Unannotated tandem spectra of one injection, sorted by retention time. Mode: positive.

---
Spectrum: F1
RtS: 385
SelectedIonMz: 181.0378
m_z: [181.0368, 174.0470, 163.0202, 159.9667, 121.1227, 121.0092, 84.9667]
abundance: [100, 20, 57, 17, 21, 27, 5]

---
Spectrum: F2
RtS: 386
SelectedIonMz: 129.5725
m_z: [111.0822, 108.0367]
abundance: [100, 22]

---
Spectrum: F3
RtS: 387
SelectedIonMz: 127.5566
m_z: [126.0327]
abundance: [100]

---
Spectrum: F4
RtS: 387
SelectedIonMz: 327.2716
m_z: [327.2741, 325.2783, 313.9106, 311.3074, 311.1765, 310.3172, 283.1251, 280.0111, 263.1175, 253.9128, 240.9181, 221.2313, 212.9176, 177.1164, 77.0055]
abundance: [100, 16, 12, 11, 14, 15, 11, 8, 23, 24, 18, 19, 16, 9, 13]

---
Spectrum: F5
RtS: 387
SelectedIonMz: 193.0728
m_z: [193.0767, 179.0339, 174.1066, 151.0281, 135.0389]
abundance: [100, 36, 6, 30, 26]

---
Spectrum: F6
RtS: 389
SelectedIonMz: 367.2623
m_z: [365.2824, 365.2576, 365.1411, 349.2227, 336.1713, 326.9891, 323.9578, 321.2368, 317.9381, 315.2087, 305.2687, 305.1044, 303.8400, 300.9170, 295.6866, 292.8228, 281.9225, 265.0672, 260.9170, 258.9904, 183.0857]
abundance: [65, 100, 42, 39, 12, 33, 41, 36, 43, 49, 55, 32, 28, 48, 12, 43, 78, 62, 79, 46, 39]

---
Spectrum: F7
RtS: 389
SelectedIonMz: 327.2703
m_z: [327.2714, 325.2631, 311.2552, 310.3198, 309.2527, 304.2026, 304.0272, 303.3435, 283.2008, 269.1507, 267.2266, 266.9568, 266.1917, 265.3159, 239.1577, 228.2415, 220.9361, 195.2139, 193.1418, 134.0279, 111.1209]
abundance: [100, 19, 11, 27, 7, 31, 23, 17, 10, 14, 11, 8, 28, 22, 21, 31, 18, 25, 31, 15, 48]

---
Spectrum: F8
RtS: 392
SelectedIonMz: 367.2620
m_z: [367.2625, 365.2611, 365.1298, 351.2369, 342.9398, 340.9316, 321.1191, 307.2163, 264.2025, 230.9378, 225.1065, 212.9161, 212.8621, 173.1550, 171.0137]
abundance: [100, 11, 7, 7, 5, 11, 9, 9, 9, 7, 8, 8, 11, 12, 9]

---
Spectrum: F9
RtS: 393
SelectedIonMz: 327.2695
m_z: [327.2701, 325.2618, 310.3020, 309.2758, 300.0389, 282.8705, 280.9358, 271.1690, 269.0567, 265.2110, 257.0731, 205.0695, 165.1652, 131.0884, 123.9401, 95.0182]
abundance: [100, 8, 8, 9, 9, 6, 7, 15, 11, 10, 10, 10, 9, 9, 12, 13]

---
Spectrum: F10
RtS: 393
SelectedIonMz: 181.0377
m_z: [181.0366, 177.9794, 163.8556, 163.0991, 163.0275, 157.9690, 157.0015, 143.9568, 143.0006, 135.0684, 123.0465, 120.9810, 84.9738, 84.9576]
abundance: [100, 9, 3, 10, 19, 9, 12, 10, 13, 11, 11, 10, 12, 9]

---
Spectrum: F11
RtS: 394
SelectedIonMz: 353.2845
m_z: [353.2833, 337.2171, 333.2960, 331.2084, 325.1628, 316.2554, 275.0907, 239.2368, 233.0775, 222.0642, 173.1853, 129.0451]
abundance: [100, 33, 27, 20, 38, 33, 32, 6, 59, 34, 35, 7]

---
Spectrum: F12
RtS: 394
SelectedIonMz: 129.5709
m_z: [108.0608, 100.0312, 97.9974]
abundance: [100, 74, 94]

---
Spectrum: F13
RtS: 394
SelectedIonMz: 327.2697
m_z: [327.2731, 325.2822, 325.1757, 312.1921, 310.3081, 290.0717, 279.1592, 250.2676, 248.8983, 237.0995, 235.0711, 231.1931, 226.9650, 216.1370, 204.1430, 187.9232, 177.2173, 149.1033, 142.1298, 133.0848, 113.0418, 109.1014, 100.0770, 95.0171, 87.0429]
abundance: [100, 17, 4, 11, 27, 4, 10, 10, 8, 7, 12, 9, 13, 10, 8, 13, 2, 8, 13, 10, 10, 12, 16, 9, 18]

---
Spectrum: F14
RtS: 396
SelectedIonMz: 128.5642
m_z: [116.0012, 87.0553]
abundance: [100, 61]

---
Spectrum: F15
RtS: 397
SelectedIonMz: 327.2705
m_z: [327.2714, 325.2715, 325.2436, 313.2157, 310.3114, 309.2608, 299.1697, 282.9371, 245.0250, 229.1618, 229.0951, 215.1290, 95.0157]
abundance: [100, 10, 7, 6, 7, 6, 3, 7, 6, 15, 11, 9, 11]

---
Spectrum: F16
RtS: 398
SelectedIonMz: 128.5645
m_z: [129.0529, 128.0804, 128.0321]
abundance: [100, 21, 26]

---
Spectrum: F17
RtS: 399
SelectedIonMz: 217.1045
m_z: [217.1062, 191.0528, 190.1112, 177.0963, 175.0739, 156.0120, 135.0511, 133.0185, 117.0416]
abundance: [100, 15, 16, 20, 10, 13, 17, 20, 18]

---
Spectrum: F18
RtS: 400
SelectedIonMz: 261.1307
m_z: [261.1318, 259.0987, 242.9379, 229.1876, 229.1198, 219.9986, 219.0284, 204.0271, 194.9893, 191.1160, 184.0967, 182.9419, 180.0211, 179.0168, 171.0046, 161.2031, 161.0098, 93.0193, 84.9566]
abundance: [100, 2, 10, 5, 11, 7, 15, 7, 10, 6, 7, 8, 3, 9, 8, 3, 15, 1, 17]

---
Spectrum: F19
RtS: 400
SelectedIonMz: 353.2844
m_z: [351.2578, 335.2224, 318.9769, 315.2192, 312.2528, 311.2389, 308.9047, 296.9046, 293.7855, 264.1185, 241.1072, 158.9857]
abundance: [89, 69, 38, 46, 94, 70, 26, 55, 11, 68, 78, 100]

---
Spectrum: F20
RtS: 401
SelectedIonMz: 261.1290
m_z: [261.1327, 259.1561, 237.0127, 201.0406, 194.9974, 184.1000, 182.9904, 179.0168, 177.9769, 176.9788, 162.0686, 159.9662, 159.9449, 141.9583, 111.9769, 87.0442]
abundance: [100, 8, 9, 11, 9, 9, 11, 13, 6, 8, 2, 12, 10, 7, 2, 6]

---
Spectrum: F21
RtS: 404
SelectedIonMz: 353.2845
m_z: [353.2843, 351.2558, 351.2066, 351.1226, 328.9156, 318.9182, 311.2010, 308.9073, 291.2232, 291.0962, 290.9045, 222.9061, 222.0566, 219.9850, 198.9034]
abundance: [100, 9, 7, 11, 11, 2, 9, 8, 7, 7, 16, 12, 19, 9, 13]

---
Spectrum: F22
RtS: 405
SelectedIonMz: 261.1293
m_z: [261.1281, 221.0673, 217.1121, 214.2149, 201.0971, 189.0489, 179.0238, 177.9792, 176.9779, 161.0360, 161.0156, 158.9743, 141.9588, 129.0599, 122.9779]
abundance: [100, 18, 15, 18, 14, 31, 35, 29, 17, 5, 8, 22, 14, 14, 11]

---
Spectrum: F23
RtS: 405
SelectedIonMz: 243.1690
m_z: [232.1551, 224.1788, 221.1504, 202.9455, 202.0323, 197.0458, 185.1304, 158.9943, 135.0793, 109.0985]
abundance: [15, 47, 44, 73, 50, 57, 52, 71, 43, 100]

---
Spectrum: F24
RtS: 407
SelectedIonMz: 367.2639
m_z: [365.2608, 338.7345, 329.3673, 314.3435, 291.8953, 289.1338, 287.9217, 285.1342, 236.0847, 233.0691, 221.1012, 197.0243, 192.9363, 171.0113, 125.0953, 115.0760, 111.1169, 87.0691]
abundance: [71, 79, 24, 16, 63, 48, 100, 61, 58, 63, 83, 46, 92, 84, 73, 50, 70, 47]

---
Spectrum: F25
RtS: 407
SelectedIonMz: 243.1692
m_z: [225.2139, 222.2305, 221.1526, 219.1310, 212.1518, 121.0834]
abundance: [37, 14, 60, 99, 100, 12]

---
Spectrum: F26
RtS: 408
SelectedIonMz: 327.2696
m_z: [327.2712, 325.2704, 311.1641, 310.1110, 278.9220, 273.2219, 269.2946, 252.2765, 249.2644, 169.0477, 167.0191, 162.9849, 147.0854, 133.0165, 129.0490, 95.0849, 95.0228, 90.0567]
abundance: [75, 100, 26, 41, 33, 19, 38, 25, 32, 29, 31, 32, 15, 51, 49, 50, 39, 31]

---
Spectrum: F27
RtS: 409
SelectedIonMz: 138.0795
m_z: [134.0154, 133.0186, 129.0087, 120.9816, 120.0261, 118.0676, 116.0545, 114.9995, 111.0900, 102.9704, 97.9884, 96.0183, 87.0286]
abundance: [83, 51, 52, 55, 44, 100, 12, 8, 54, 73, 47, 63, 78]

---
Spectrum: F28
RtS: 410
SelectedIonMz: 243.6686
m_z: [241.1664, 226.1440, 221.1544, 220.0127, 209.9982, 200.9693, 178.0732, 163.0204, 161.0107, 159.9644, 144.1373, 134.8938, 133.0172, 131.1139, 125.0596]
abundance: [100, 48, 46, 37, 55, 29, 57, 43, 34, 39, 42, 6, 40, 24, 34]

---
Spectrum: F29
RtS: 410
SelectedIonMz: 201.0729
m_z: [201.0761, 173.0906, 160.1010, 159.9684]
abundance: [100, 5, 7, 16]

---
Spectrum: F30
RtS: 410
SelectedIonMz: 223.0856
m_z: [212.1464, 195.1451, 193.2462, 181.0366, 178.9854, 166.0838, 163.0287, 162.1067, 146.0170, 145.0189, 101.0586, 84.9602]
abundance: [22, 23, 4, 100, 12, 21, 19, 15, 20, 33, 15, 64]

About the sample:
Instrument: maXis
Method: C18 reverse phase, ESI positive, maXis
Run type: blank
Title: Shiseido skin samples
Repository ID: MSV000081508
